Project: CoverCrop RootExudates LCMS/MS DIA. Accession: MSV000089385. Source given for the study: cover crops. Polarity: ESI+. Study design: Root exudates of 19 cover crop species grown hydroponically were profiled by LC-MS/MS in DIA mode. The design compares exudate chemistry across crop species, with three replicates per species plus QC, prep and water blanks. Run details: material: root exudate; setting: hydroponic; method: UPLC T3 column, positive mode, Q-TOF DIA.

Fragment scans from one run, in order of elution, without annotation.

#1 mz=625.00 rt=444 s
506.3380 : 24; 505.3343 : 100; 441.3716 : 7; 423.3607 : 7
300.2693 : 8; 298.2528 : 11; 286.2526 : 14; 123.0807 : 13
121.1012 : 6; 112.1122 : 9

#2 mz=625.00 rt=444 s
506.3368 : 23; 505.3342 : 100; 463.2647 : 8; 441.3725 : 15
423.3614 : 13; 300.2686 : 8; 298.2533 : 13; 286.2530 : 15
123.0808 : 13; 112.1125 : 10

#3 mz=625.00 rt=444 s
599.3932 : 9; 506.3370 : 25; 505.3339 : 100; 453.2453 : 10
441.3722 : 24; 423.3620 : 21; 298.2533 : 13; 286.2531 : 17
123.0805 : 15; 112.1122 : 12

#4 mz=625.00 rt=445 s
599.3926 : 12; 506.3368 : 25; 505.3338 : 100; 441.3723 : 26
423.3622 : 26; 300.2680 : 11; 298.2527 : 16; 286.2531 : 20
123.0809 : 19; 112.1122 : 14

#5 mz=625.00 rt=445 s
549.3580 : 13; 506.3381 : 25; 505.3345 : 100; 441.3728 : 23
423.3622 : 22; 300.2695 : 16; 298.2534 : 18; 286.2535 : 23
123.0807 : 22; 112.1123 : 16

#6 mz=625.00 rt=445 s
511.1579 : 16; 506.3375 : 24; 505.3340 : 100; 441.3719 : 19
423.3621 : 18; 300.2686 : 24; 298.2535 : 22; 286.2535 : 29
123.0810 : 27; 112.1120 : 19

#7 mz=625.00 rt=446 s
549.3574 : 20; 511.1583 : 17; 506.3369 : 24; 505.3339 : 100
300.2685 : 28; 298.2526 : 26; 286.2529 : 33; 123.0805 : 32
119.0853 : 16; 112.1124 : 25

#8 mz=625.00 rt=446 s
549.3594 : 24; 506.3378 : 25; 505.3332 : 100; 405.2256 : 22
349.1997 : 24; 300.2690 : 32; 298.2536 : 35; 286.2533 : 42
123.0802 : 41; 112.1124 : 27

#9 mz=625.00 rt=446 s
549.3551 : 29; 505.3334 : 100; 405.2264 : 26; 349.1997 : 27
300.2692 : 32; 298.2534 : 38; 286.2530 : 47; 277.1783 : 26
123.0810 : 47; 112.1124 : 35

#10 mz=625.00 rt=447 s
549.3572 : 34; 505.3332 : 100; 333.1707 : 41; 300.2689 : 37
298.2533 : 41; 286.2534 : 56; 277.1779 : 40; 209.1183 : 33
123.0807 : 58; 112.1124 : 40

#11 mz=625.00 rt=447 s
505.3330 : 100; 333.1683 : 58; 300.2680 : 46; 298.2528 : 56
286.2531 : 66; 277.1783 : 55; 209.1179 : 50; 135.0806 : 44
123.0805 : 69; 112.1124 : 47

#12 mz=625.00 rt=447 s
505.3329 : 100; 333.1686 : 62; 300.2682 : 56; 298.2531 : 62
286.2531 : 74; 277.1779 : 83; 209.1171 : 57; 135.0807 : 53
123.0804 : 82; 112.1123 : 56

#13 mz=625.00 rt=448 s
505.3332 : 83; 363.2145 : 58; 333.1693 : 47; 300.2691 : 65
298.2530 : 57; 286.2532 : 67; 277.1781 : 100; 135.0810 : 50
123.0806 : 82; 112.1128 : 52

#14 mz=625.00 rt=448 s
505.3318 : 60; 363.2149 : 48; 300.2683 : 62; 298.2532 : 52
286.2530 : 57; 277.1777 : 100; 135.0808 : 40; 123.0807 : 70
121.1013 : 42; 112.1122 : 42

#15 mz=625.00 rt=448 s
505.3311 : 51; 363.2142 : 53; 307.1883 : 40; 300.2686 : 58
298.2534 : 54; 286.2532 : 52; 277.1783 : 100; 123.0809 : 63
121.1012 : 39; 112.1122 : 37

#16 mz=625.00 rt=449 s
505.3316 : 48; 363.2138 : 70; 307.1873 : 60; 300.2685 : 65
298.2525 : 54; 286.2526 : 54; 277.1774 : 100; 123.0803 : 65
121.1012 : 44; 112.1121 : 41

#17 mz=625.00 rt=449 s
505.3313 : 52; 407.2411 : 54; 363.2143 : 92; 307.1883 : 83
300.2684 : 86; 298.2529 : 66; 286.2530 : 62; 277.1772 : 100
123.0805 : 84; 121.1008 : 51

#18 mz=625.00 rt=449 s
407.2412 : 55; 363.2139 : 100; 349.1994 : 58; 307.1884 : 92
300.2686 : 98; 298.2531 : 64; 286.2523 : 68; 277.1776 : 85
123.0807 : 89; 112.1125 : 56

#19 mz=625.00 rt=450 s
407.2409 : 66; 363.2152 : 100; 349.1991 : 66; 307.1888 : 83
300.2685 : 99; 298.2540 : 68; 286.2534 : 79; 277.1778 : 70
123.0808 : 90; 112.1125 : 60

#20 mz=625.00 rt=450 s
407.2397 : 59; 363.2141 : 100; 349.1983 : 68; 307.1877 : 79
300.2683 : 92; 298.2525 : 67; 286.2529 : 71; 277.1781 : 56
123.0805 : 96; 112.1122 : 61

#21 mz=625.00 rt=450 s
463.2663 : 65; 407.2404 : 65; 363.2145 : 93; 349.1995 : 65
307.1885 : 86; 300.2682 : 93; 298.2530 : 62; 286.2530 : 74
123.0807 : 100; 112.1123 : 64

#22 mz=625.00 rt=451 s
463.2656 : 71; 399.3004 : 70; 363.2141 : 90; 307.1888 : 86
303.2805 : 87; 300.2688 : 100; 286.2533 : 78; 135.0811 : 67
123.0804 : 99; 112.1124 : 72

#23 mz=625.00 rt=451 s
463.2667 : 48; 363.2153 : 53; 307.1880 : 47; 303.2795 : 100
300.2687 : 67; 298.2522 : 46; 139.1227 : 69; 135.0807 : 47
123.0809 : 72; 112.1124 : 47

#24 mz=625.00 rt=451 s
463.2678 : 39; 405.2255 : 39; 363.2148 : 38; 303.2799 : 100
300.2687 : 68; 298.2531 : 40; 286.2528 : 39; 139.1226 : 68
123.0806 : 59; 112.1125 : 41

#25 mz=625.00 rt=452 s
505.3313 : 45; 463.2657 : 44; 405.2264 : 44; 303.2798 : 100
300.2689 : 86; 298.2534 : 47; 286.2531 : 44; 139.1222 : 66
123.0808 : 71; 112.1127 : 46

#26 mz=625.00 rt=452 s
505.3301 : 43; 463.2667 : 45; 405.2274 : 44; 303.2798 : 69
300.2685 : 100; 298.2538 : 48; 286.2535 : 46; 139.1223 : 48
123.0810 : 78; 112.1121 : 53

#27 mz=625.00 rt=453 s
505.3321 : 44; 463.2717 : 41; 405.2265 : 48; 377.2300 : 39
300.2691 : 100; 298.2536 : 43; 286.2534 : 49; 123.0807 : 71
121.1012 : 40; 112.1125 : 54

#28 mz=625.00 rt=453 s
505.3323 : 45; 463.2676 : 45; 407.2412 : 44; 377.2297 : 42
307.1881 : 44; 300.2686 : 100; 298.2534 : 46; 286.2537 : 51
123.0808 : 81; 112.1124 : 53

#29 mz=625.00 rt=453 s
463.2682 : 47; 405.2276 : 46; 377.2294 : 44; 312.2690 : 43
300.2691 : 100; 298.2536 : 44; 288.2689 : 57; 286.2534 : 46
123.0811 : 77; 112.1127 : 51

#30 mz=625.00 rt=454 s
505.3330 : 41; 463.2663 : 50; 407.2414 : 47; 405.2253 : 46
300.2688 : 100; 298.2535 : 48; 288.2693 : 63; 286.2538 : 42
123.0809 : 73; 112.1124 : 43

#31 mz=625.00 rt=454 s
463.2664 : 46; 419.2407 : 41; 405.2252 : 40; 377.2297 : 41
349.2006 : 42; 300.2692 : 100; 298.2529 : 42; 288.2692 : 70
123.0809 : 78; 112.1127 : 48

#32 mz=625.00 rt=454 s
463.2639 : 50; 407.2410 : 48; 405.2275 : 43; 349.1992 : 57
300.2688 : 100; 298.2537 : 43; 288.2691 : 64; 286.2538 : 43
123.0807 : 79; 112.1127 : 53

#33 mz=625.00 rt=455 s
463.2679 : 44; 435.2662 : 41; 405.2265 : 42; 377.2295 : 44
349.1996 : 67; 300.2691 : 100; 298.2534 : 42; 288.2695 : 44
123.0809 : 78; 112.1122 : 45

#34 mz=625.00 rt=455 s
475.2500 : 36; 463.2671 : 38; 407.2412 : 36; 405.2269 : 34
349.1998 : 55; 335.2187 : 36; 312.2689 : 39; 300.2689 : 100
123.0808 : 61; 112.1125 : 36

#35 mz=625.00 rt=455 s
463.2655 : 33; 407.2401 : 29; 405.2268 : 29; 377.2295 : 29
349.2010 : 50; 312.2689 : 46; 300.2691 : 100; 123.0810 : 55
121.1013 : 29; 112.1127 : 35

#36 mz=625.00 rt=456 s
463.2673 : 30; 419.2431 : 29; 405.2274 : 28; 377.2303 : 27
349.1996 : 41; 312.2689 : 48; 300.2690 : 100; 123.0807 : 49
121.1014 : 27; 112.1127 : 34

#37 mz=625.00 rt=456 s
463.2664 : 29; 407.2400 : 28; 405.2275 : 30; 377.2296 : 28
349.2004 : 33; 312.2691 : 45; 302.2843 : 28; 300.2695 : 100
123.0805 : 50; 112.1124 : 30

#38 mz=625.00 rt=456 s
463.2672 : 36; 419.2418 : 33; 407.2420 : 41; 405.2253 : 36
377.2290 : 37; 349.2013 : 33; 312.2688 : 53; 300.2690 : 100
123.0807 : 61; 112.1124 : 39

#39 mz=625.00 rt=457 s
463.2666 : 42; 407.2410 : 43; 405.2283 : 40; 377.2294 : 42
312.2687 : 58; 300.2693 : 100; 123.0808 : 69; 121.1011 : 36
119.0858 : 35; 112.1129 : 43

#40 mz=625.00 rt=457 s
597.3770 : 36; 440.3601 : 31; 439.3566 : 100; 421.3463 : 38
407.2426 : 40; 377.2292 : 31; 312.2685 : 45; 300.2685 : 73
123.0807 : 55; 112.1123 : 31

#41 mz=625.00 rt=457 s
615.3896 : 12; 598.3815 : 12; 597.3781 : 32; 440.3607 : 30
439.3571 : 100; 422.3493 : 11; 421.3463 : 35; 312.2688 : 11
300.2691 : 18; 123.0806 : 14

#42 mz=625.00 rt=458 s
615.3887 : 12; 598.3815 : 12; 597.3781 : 31; 457.3668 : 7
440.3604 : 31; 439.3568 : 100; 422.3497 : 11; 421.3463 : 36
300.2687 : 8; 123.0807 : 6

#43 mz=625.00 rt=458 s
615.3884 : 12; 603.4243 : 5; 598.3809 : 12; 597.3781 : 30
457.3668 : 6; 440.3603 : 31; 439.3568 : 100; 422.3500 : 11
421.3463 : 37; 300.2686 : 6

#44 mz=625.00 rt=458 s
615.3890 : 12; 603.4260 : 5; 598.3823 : 12; 597.3784 : 32
457.3675 : 7; 440.3602 : 31; 439.3571 : 100; 422.3497 : 11
421.3466 : 38; 300.2690 : 6

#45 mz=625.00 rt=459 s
615.3890 : 12; 603.4255 : 5; 598.3817 : 11; 597.3780 : 31
457.3671 : 7; 440.3601 : 30; 439.3569 : 100; 422.3498 : 11
421.3462 : 37; 300.2690 : 6

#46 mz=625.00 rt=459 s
615.3888 : 13; 598.3820 : 12; 597.3780 : 31; 457.3668 : 6
440.3602 : 31; 439.3567 : 100; 422.3498 : 11; 421.3463 : 36
300.2687 : 7; 123.0808 : 5

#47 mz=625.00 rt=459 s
615.3877 : 12; 598.3816 : 12; 597.3772 : 30; 457.3670 : 7
440.3604 : 30; 439.3568 : 100; 422.3499 : 11; 421.3463 : 37
300.2684 : 12; 123.0806 : 8

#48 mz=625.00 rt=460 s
615.3877 : 12; 598.3814 : 12; 597.3781 : 32; 463.2650 : 10
440.3601 : 29; 439.3568 : 100; 422.3488 : 10; 421.3460 : 35
300.2685 : 23; 123.0807 : 15

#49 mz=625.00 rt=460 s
597.3784 : 33; 463.2681 : 22; 440.3613 : 30; 439.3574 : 100
421.3459 : 34; 405.2266 : 17; 312.2695 : 18; 300.2690 : 50
123.0807 : 30; 112.1124 : 20

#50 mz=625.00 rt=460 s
463.2666 : 44; 439.3565 : 82; 407.2408 : 42; 405.2263 : 36
377.2293 : 37; 319.1891 : 36; 312.2690 : 41; 300.2687 : 100
123.0807 : 64; 112.1120 : 43

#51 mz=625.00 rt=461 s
463.2666 : 50; 407.2408 : 39; 405.2263 : 40; 319.1885 : 42
314.2845 : 43; 312.2686 : 45; 300.2683 : 100; 123.0808 : 78
119.0858 : 40; 112.1122 : 49

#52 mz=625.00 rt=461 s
463.2675 : 43; 433.2557 : 40; 405.2255 : 41; 377.2293 : 40
319.1886 : 45; 314.2848 : 51; 312.2690 : 43; 300.2687 : 100
123.0806 : 76; 112.1120 : 51

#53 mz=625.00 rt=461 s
463.2685 : 42; 407.2399 : 40; 405.2258 : 42; 377.2302 : 42
319.1883 : 46; 314.2837 : 44; 312.2684 : 42; 300.2686 : 100
123.0808 : 82; 112.1123 : 49

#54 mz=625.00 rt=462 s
463.2670 : 42; 399.2001 : 56; 319.1885 : 47; 312.2691 : 44
300.2687 : 100; 138.0918 : 53; 123.0808 : 80; 121.1010 : 39
119.0861 : 37; 112.1125 : 52

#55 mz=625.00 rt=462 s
435.2404 : 100; 433.2557 : 40; 399.2002 : 84; 329.1367 : 90
319.1886 : 44; 312.2687 : 44; 300.2684 : 95; 138.0919 : 61
123.0807 : 82; 112.1123 : 45

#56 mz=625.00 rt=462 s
435.2387 : 81; 399.2005 : 59; 329.1363 : 100; 319.1888 : 25
312.2686 : 26; 300.2686 : 53; 138.0917 : 33; 123.0805 : 47
112.1125 : 25; 105.0337 : 31

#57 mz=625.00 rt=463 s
435.2376 : 62; 399.1996 : 34; 330.1396 : 18; 329.1364 : 100
323.1467 : 35; 300.2685 : 37; 138.0920 : 16; 123.0806 : 28
112.1129 : 16; 105.0338 : 27

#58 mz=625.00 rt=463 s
435.2372 : 48; 399.1990 : 22; 330.1402 : 17; 329.1363 : 100
323.1465 : 55; 300.2690 : 32; 128.0621 : 16; 123.0806 : 23
115.0548 : 17; 105.0337 : 26

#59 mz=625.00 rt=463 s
435.2389 : 35; 399.2001 : 18; 330.1389 : 17; 329.1361 : 100
323.1464 : 82; 312.2690 : 16; 300.2683 : 31; 123.0808 : 23
115.0548 : 18; 105.0340 : 27

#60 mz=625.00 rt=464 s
615.2799 : 23; 435.2378 : 19; 329.1362 : 83; 323.1468 : 100
314.2844 : 20; 300.2690 : 31; 203.0824 : 20; 123.0806 : 23
115.0545 : 18; 105.0339 : 22

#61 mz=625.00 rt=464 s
615.2799 : 28; 399.1996 : 26; 329.1364 : 63; 323.1469 : 100
314.2845 : 18; 300.2689 : 33; 203.0829 : 24; 123.0802 : 23
115.0545 : 16; 105.0336 : 18

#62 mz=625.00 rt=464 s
615.2798 : 30; 399.1998 : 48; 329.1365 : 53; 323.1469 : 100
312.2684 : 22; 300.2684 : 41; 203.0823 : 24; 123.0809 : 30
115.0544 : 19; 112.1127 : 18

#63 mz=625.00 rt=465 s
615.2788 : 28; 435.2646 : 36; 399.1995 : 88; 377.2295 : 28
329.1363 : 46; 323.1467 : 100; 312.2689 : 35; 300.2691 : 59
123.0807 : 47; 112.1127 : 30

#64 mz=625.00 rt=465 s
536.3192 : 33; 463.2672 : 35; 435.2640 : 43; 419.2411 : 30
399.2000 : 100; 323.1476 : 59; 312.2688 : 42; 300.2686 : 67
123.0807 : 53; 112.1122 : 34

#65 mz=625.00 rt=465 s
536.3198 : 50; 463.2648 : 38; 435.2640 : 59; 399.1994 : 100
391.2442 : 39; 377.2305 : 38; 312.2685 : 50; 300.2685 : 79
123.0806 : 68; 112.1125 : 39

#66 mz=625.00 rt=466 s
536.3190 : 58; 463.2679 : 54; 435.2675 : 59; 399.1998 : 87
312.2679 : 69; 300.2686 : 100; 175.0158 : 53; 123.0804 : 80
121.1014 : 46; 112.1126 : 46

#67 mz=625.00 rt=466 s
431.2525 : 51; 399.1997 : 54; 391.2449 : 49; 377.2299 : 48
312.2689 : 67; 302.3033 : 49; 300.2688 : 100; 175.0156 : 58
123.0811 : 83; 112.1126 : 50

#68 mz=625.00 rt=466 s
463.2662 : 48; 433.2551 : 52; 431.2546 : 70; 407.2416 : 54
389.2302 : 48; 377.2299 : 48; 312.2687 : 64; 302.3012 : 96
300.2689 : 100; 123.0805 : 84

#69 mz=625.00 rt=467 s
577.3488 : 52; 433.2532 : 51; 431.2551 : 67; 391.2428 : 45
389.2290 : 48; 335.2195 : 49; 312.2684 : 63; 302.3032 : 93
300.2687 : 100; 123.0808 : 78

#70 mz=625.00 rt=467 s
577.3530 : 54; 433.2550 : 53; 431.2547 : 66; 391.2433 : 54
335.2204 : 53; 323.1474 : 65; 312.2691 : 58; 302.3027 : 82
300.2691 : 100; 123.0806 : 82

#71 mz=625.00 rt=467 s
577.3475 : 46; 391.2444 : 50; 389.2309 : 47; 335.2199 : 53
323.1476 : 100; 312.2689 : 64; 302.3028 : 54; 300.2686 : 99
123.0806 : 82; 112.1122 : 44

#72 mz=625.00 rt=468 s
577.3502 : 41; 433.2562 : 36; 391.2429 : 39; 389.2291 : 37
335.2189 : 43; 323.1470 : 100; 312.2687 : 53; 300.2689 : 84
123.0808 : 67; 121.1012 : 38

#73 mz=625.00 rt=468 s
577.3497 : 42; 433.2574 : 35; 391.2428 : 38; 389.2297 : 39
335.2194 : 35; 323.1474 : 100; 312.2687 : 52; 300.2689 : 80
123.0807 : 65; 112.1123 : 35

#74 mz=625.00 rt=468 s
577.3517 : 48; 405.3466 : 44; 391.2422 : 49; 389.2302 : 42
323.1472 : 100; 312.2689 : 60; 300.2687 : 88; 133.1004 : 42
123.0809 : 81; 112.1125 : 44

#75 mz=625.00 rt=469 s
577.3500 : 49; 463.2693 : 51; 405.3463 : 48; 391.2434 : 48
377.2304 : 50; 323.1462 : 77; 312.2683 : 62; 300.2686 : 100
123.0806 : 89; 119.0854 : 47

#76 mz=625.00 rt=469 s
577.3494 : 59; 463.2670 : 52; 414.1664 : 62; 405.2255 : 52
312.2682 : 65; 300.2685 : 100; 233.0927 : 62; 146.0611 : 52
123.0804 : 98; 119.0856 : 52

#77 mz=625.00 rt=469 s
577.3504 : 46; 414.1660 : 98; 389.2291 : 41; 314.2843 : 46
312.2687 : 46; 300.2690 : 75; 233.0930 : 100; 146.0600 : 72
123.0804 : 71; 121.1009 : 40

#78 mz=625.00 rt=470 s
577.3547 : 31; 463.2677 : 29; 414.1666 : 100; 314.2841 : 41
312.2680 : 34; 302.2848 : 30; 300.2689 : 53; 233.0927 : 96
146.0604 : 74; 123.0809 : 55

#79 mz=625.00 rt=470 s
577.3499 : 32; 414.1662 : 100; 405.2281 : 32; 314.2840 : 48
312.2689 : 41; 302.2845 : 34; 300.2683 : 55; 233.0925 : 94
146.0602 : 72; 123.0804 : 57

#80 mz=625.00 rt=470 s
577.3511 : 48; 475.2782 : 52; 414.1662 : 100; 314.2842 : 71
312.2688 : 66; 302.2847 : 52; 300.2692 : 84; 233.0929 : 95
146.0602 : 68; 123.0808 : 90

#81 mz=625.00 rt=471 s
475.2826 : 73; 463.2663 : 54; 433.2560 : 55; 414.1668 : 59
314.2836 : 78; 312.2684 : 79; 302.2844 : 54; 300.2683 : 89
233.0932 : 59; 123.0806 : 100

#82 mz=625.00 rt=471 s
563.3730 : 65; 475.2827 : 89; 463.2665 : 55; 433.2556 : 51
337.2336 : 58; 314.2843 : 72; 312.2685 : 71; 300.2682 : 82
123.0807 : 100; 121.1010 : 52

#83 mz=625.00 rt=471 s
577.3466 : 58; 563.3758 : 83; 475.2820 : 85; 433.2554 : 59
337.2343 : 81; 333.2043 : 63; 314.2846 : 78; 312.2691 : 74
300.2684 : 82; 123.0808 : 100

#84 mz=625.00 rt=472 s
563.3741 : 81; 475.2802 : 74; 463.2674 : 57; 433.2551 : 59
337.2332 : 82; 333.2041 : 63; 314.2841 : 71; 312.2686 : 67
300.2685 : 84; 123.0805 : 100

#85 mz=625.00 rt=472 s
563.3753 : 100; 463.2693 : 55; 337.2340 : 69; 333.2037 : 64
314.2841 : 73; 312.2687 : 56; 302.2851 : 52; 300.2682 : 73
123.0806 : 91; 121.1005 : 51

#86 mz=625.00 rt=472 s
563.3743 : 100; 433.2552 : 42; 391.2459 : 43; 389.2307 : 44
333.2035 : 57; 314.2845 : 65; 312.2685 : 52; 302.2849 : 44
300.2687 : 62; 123.0805 : 75

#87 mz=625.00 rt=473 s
563.3743 : 100; 433.2563 : 43; 409.1783 : 52; 389.2305 : 36
333.2038 : 50; 323.1475 : 34; 314.2844 : 62; 312.2685 : 45
300.2687 : 51; 123.0807 : 64

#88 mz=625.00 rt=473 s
563.3744 : 75; 433.2567 : 25; 409.1779 : 100; 333.2038 : 32
331.1310 : 70; 314.2840 : 36; 312.2682 : 25; 300.2687 : 31
175.0157 : 52; 123.0805 : 39

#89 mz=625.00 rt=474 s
563.3759 : 36; 410.1815 : 19; 409.1776 : 100; 387.1958 : 19
332.1348 : 12; 331.1309 : 78; 314.2844 : 14; 300.2686 : 12
175.0159 : 56; 123.0806 : 15

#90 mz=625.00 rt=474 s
563.3754 : 24; 410.1803 : 20; 409.1768 : 100; 387.1945 : 20
332.1343 : 11; 331.1310 : 79; 314.2844 : 8; 275.0682 : 13
175.0155 : 55; 123.0804 : 9

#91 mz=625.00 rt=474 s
563.3747 : 23; 410.1802 : 20; 409.1763 : 100; 387.1941 : 22
332.1344 : 12; 331.1308 : 81; 275.0682 : 13; 231.0791 : 7
175.0156 : 57; 123.0806 : 7

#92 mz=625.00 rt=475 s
564.3790 : 8; 563.3756 : 27; 489.2975 : 7; 410.1806 : 19
409.1766 : 100; 387.1940 : 22; 332.1344 : 13; 331.1309 : 81
275.0683 : 13; 175.0156 : 57

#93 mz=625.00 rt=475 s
564.3784 : 14; 563.3757 : 48; 489.2993 : 13; 410.1798 : 19
409.1762 : 100; 387.1948 : 21; 332.1348 : 12; 331.1308 : 82
275.0682 : 12; 175.0155 : 61

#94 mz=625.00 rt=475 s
564.3797 : 29; 563.3755 : 100; 519.3089 : 18; 489.2994 : 26
410.1801 : 18; 409.1769 : 97; 387.1948 : 18; 331.1307 : 79
175.0155 : 71; 123.0808 : 17

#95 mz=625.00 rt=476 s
564.3784 : 28; 563.3764 : 100; 519.3076 : 15; 489.3013 : 29
421.2552 : 14; 409.1788 : 48; 331.1312 : 30; 314.2840 : 14
175.0157 : 39; 123.0806 : 18

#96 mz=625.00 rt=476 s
564.3795 : 27; 563.3764 : 100; 519.3101 : 10; 489.3014 : 30
421.2560 : 12; 409.1818 : 33; 314.2847 : 14; 300.2692 : 11
175.0158 : 19; 123.0811 : 15

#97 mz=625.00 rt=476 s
564.3798 : 28; 563.3758 : 100; 489.3013 : 30; 421.2559 : 10
409.1831 : 35; 391.2446 : 9; 314.2841 : 14; 302.2839 : 10
300.2687 : 9; 123.0804 : 13

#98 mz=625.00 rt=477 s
564.3786 : 28; 563.3759 : 100; 490.3034 : 8; 489.3011 : 33
463.2661 : 8; 421.2566 : 8; 409.1833 : 40; 314.2839 : 13
302.2843 : 10; 123.0805 : 13

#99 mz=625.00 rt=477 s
564.3778 : 29; 563.3751 : 100; 490.3055 : 10; 489.3011 : 34
463.2674 : 8; 421.2562 : 8; 409.1830 : 37; 314.2839 : 13
302.2840 : 8; 123.0804 : 12

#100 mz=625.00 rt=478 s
564.3783 : 28; 563.3752 : 100; 490.3046 : 9; 489.3013 : 39
463.2661 : 7; 411.1987 : 14; 409.1825 : 19; 335.2174 : 7
314.2835 : 11; 123.0806 : 12

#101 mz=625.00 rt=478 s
601.1308 : 13; 564.3785 : 29; 563.3752 : 100; 490.3049 : 10
489.3015 : 41; 411.1984 : 32; 409.1836 : 11; 335.2185 : 9
314.2834 : 11; 123.0807 : 11

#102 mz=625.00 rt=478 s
601.1306 : 21; 564.3780 : 28; 563.3755 : 100; 489.3019 : 41
412.2022 : 12; 411.1985 : 60; 314.2838 : 10; 207.0655 : 11
149.0237 : 12; 123.0806 : 10

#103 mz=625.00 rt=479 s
601.1305 : 33; 564.3777 : 27; 563.3752 : 100; 489.3018 : 44
412.2021 : 20; 411.1983 : 97; 229.0471 : 11; 207.0657 : 17
149.0234 : 18; 123.0805 : 11

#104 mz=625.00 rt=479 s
602.1342 : 12; 601.1307 : 40; 564.3781 : 23; 563.3751 : 83
489.3018 : 35; 412.2022 : 21; 411.1984 : 100; 229.0474 : 12
207.0653 : 18; 149.0234 : 18

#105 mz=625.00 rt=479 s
602.1344 : 14; 601.1312 : 48; 564.3785 : 21; 563.3750 : 77
489.3019 : 35; 412.2020 : 20; 411.1989 : 100; 229.0476 : 13
207.0656 : 22; 149.0233 : 22

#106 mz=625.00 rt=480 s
601.1306 : 58; 564.3776 : 23; 563.3753 : 86; 489.3022 : 39
437.1935 : 24; 412.2023 : 20; 411.1985 : 100; 207.0655 : 26
149.0235 : 26; 119.0857 : 24

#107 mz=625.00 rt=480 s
602.1345 : 19; 601.1307 : 67; 564.3779 : 28; 563.3751 : 100
489.3015 : 44; 437.1937 : 57; 411.1984 : 99; 207.0656 : 29
149.0235 : 26; 119.0856 : 46

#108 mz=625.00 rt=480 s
601.1310 : 57; 564.3784 : 29; 563.3753 : 100; 489.3015 : 44
438.1971 : 20; 437.1935 : 84; 411.1984 : 95; 207.0652 : 25
149.0232 : 22; 119.0856 : 65

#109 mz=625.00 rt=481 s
601.1309 : 38; 564.3784 : 22; 563.3757 : 79; 489.3007 : 35
438.1969 : 20; 437.1932 : 78; 412.2024 : 19; 411.1987 : 100
409.1836 : 20; 119.0857 : 58

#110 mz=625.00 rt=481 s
601.1308 : 20; 564.3780 : 15; 563.3752 : 60; 489.3000 : 25
437.1936 : 51; 412.2021 : 20; 411.1987 : 100; 409.1829 : 15
335.2189 : 14; 119.0856 : 40

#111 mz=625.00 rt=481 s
564.3772 : 12; 563.3750 : 41; 489.3001 : 18; 437.1938 : 26
412.2025 : 19; 411.1987 : 100; 409.1833 : 11; 314.2845 : 14
123.0806 : 11; 119.0857 : 23

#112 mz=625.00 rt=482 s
564.3777 : 8; 563.3747 : 29; 489.2975 : 12; 437.1946 : 10
412.2024 : 19; 411.1982 : 100; 314.2836 : 13; 177.1271 : 8
123.0807 : 10; 119.0856 : 12

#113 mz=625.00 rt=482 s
563.3740 : 21; 489.2998 : 8; 412.2021 : 20; 411.1985 : 100
389.2292 : 6; 314.2842 : 12; 205.1217 : 8; 177.1272 : 8
123.0805 : 9; 119.0856 : 7

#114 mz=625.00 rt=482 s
563.3743 : 16; 489.2970 : 7; 412.2021 : 20; 411.1985 : 100
389.2292 : 6; 314.2846 : 12; 205.1224 : 8; 177.1273 : 9
123.0804 : 7; 121.1009 : 6

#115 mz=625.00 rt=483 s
563.3747 : 14; 412.2025 : 20; 411.1987 : 100; 389.2299 : 6
335.2184 : 7; 314.2838 : 11; 205.1226 : 8; 177.1270 : 9
123.0807 : 8; 121.1010 : 6

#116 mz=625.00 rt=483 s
563.3730 : 16; 412.2021 : 19; 411.1985 : 100; 389.2294 : 9
335.2181 : 10; 316.2993 : 8; 314.2839 : 15; 205.1225 : 8
177.1268 : 9; 123.0802 : 10

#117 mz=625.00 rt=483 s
563.3736 : 21; 412.2024 : 19; 411.1986 : 100; 389.2289 : 13
335.2191 : 16; 316.2999 : 13; 314.2841 : 22; 123.0809 : 17
121.1011 : 11; 119.0857 : 12

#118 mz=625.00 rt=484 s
563.3742 : 25; 412.2020 : 21; 411.1992 : 100; 389.2297 : 18
337.2350 : 16; 335.2188 : 22; 333.2035 : 16; 314.2843 : 31
123.0808 : 23; 119.0858 : 16
